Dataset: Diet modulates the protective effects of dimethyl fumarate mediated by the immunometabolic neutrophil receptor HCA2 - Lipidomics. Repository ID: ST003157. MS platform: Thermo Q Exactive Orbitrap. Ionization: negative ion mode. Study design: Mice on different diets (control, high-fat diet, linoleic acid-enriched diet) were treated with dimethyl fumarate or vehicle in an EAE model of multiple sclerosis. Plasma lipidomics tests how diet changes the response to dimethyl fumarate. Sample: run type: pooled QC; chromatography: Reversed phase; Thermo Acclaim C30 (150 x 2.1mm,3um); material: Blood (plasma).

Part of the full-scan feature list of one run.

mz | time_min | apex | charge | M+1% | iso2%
1540.8140 | 7.51 | 7.1e4 | - | - | -
1386.4153 | 7.51 | 6.4e4 | 1 | 47 | -
888.5021 | 7.51 | 5.7e4 | 1 | 45 | -
771.5181 | 7.51 | 4.5e4 | 1 | 61 | -
1128.4825 | 7.51 | 4.5e4 | 1 | 59 | -
782.4923 | 7.51 | 4.3e4 | - | - | -
1154.4637 | 7.51 | 4.2e4 | 1 | 55 | -
1454.4042 | 7.51 | 4.0e4 | - | - | -
1608.7996 | 7.51 | 3.9e4 | 1 | 119 | -
1060.4952 | 7.51 | 3.7e4 | - | - | -
956.4901 | 7.51 | 3.5e4 | - | - | -
1172.4242 | 7.51 | 3.4e4 | 1 | 51 | -
1196.4710 | 7.51 | 3.4e4 | 1 | 86 | -
1240.4112 | 7.51 | 3.4e4 | - | - | -
868.5710 | 7.51 | 3.2e4 | - | - | -
1158.4761 | 7.51 | 3.1e4 | - | - | -
1690.0517 | 7.51 | 3.1e4 | - | - | -
791.5174 | 7.51 | 3.1e4 | - | - | -
842.5546 | 7.55 | 5.2e4 | - | - | -
782.6378 | 7.55 | 4.7e4 | - | - | -
1542.8204 | 7.55 | 3.6e4 | - | - | -
1372.7925 | 7.57 | 5.6e4 | 1 | 77 | -
710.4771 | 7.57 | 3.1e4 | - | - | -
849.5484 | 7.60 | 2.7e5 | - | - | -
632.4927 | 7.60 | 1.2e5 | - | - | -
1052.5057 | 7.60 | 5.4e4 | 1 | 68 | -
788.5204 | 7.60 | 3.6e4 | - | - | -
765.5762 | 7.62 | 2.2e5 | 1 | 51 | -
1271.7471 | 7.62 | 1.8e5 | 1 | 77 | -
1339.7343 | 7.62 | 1.2e5 | 1 | 71 | -
907.5352 | 7.62 | 1.1e5 | - | - | -
853.6755 | 7.62 | 8.7e4 | 1 | 46 | -
916.5323 | 7.62 | 8.4e4 | 1 | 55 | -
781.4871 | 7.62 | 6.9e4 | - | - | -
984.5190 | 7.62 | 5.9e4 | 1 | 45 | -
1199.4421 | 7.62 | 5.3e4 | - | - | -
1266.4266 | 7.62 | 4.9e4 | - | - | -
833.5642 | 7.62 | 4.7e4 | - | - | -
904.5331 | 7.62 | 4.0e4 | - | - | -
1649.0796 | 7.62 | 3.2e4 | - | - | -
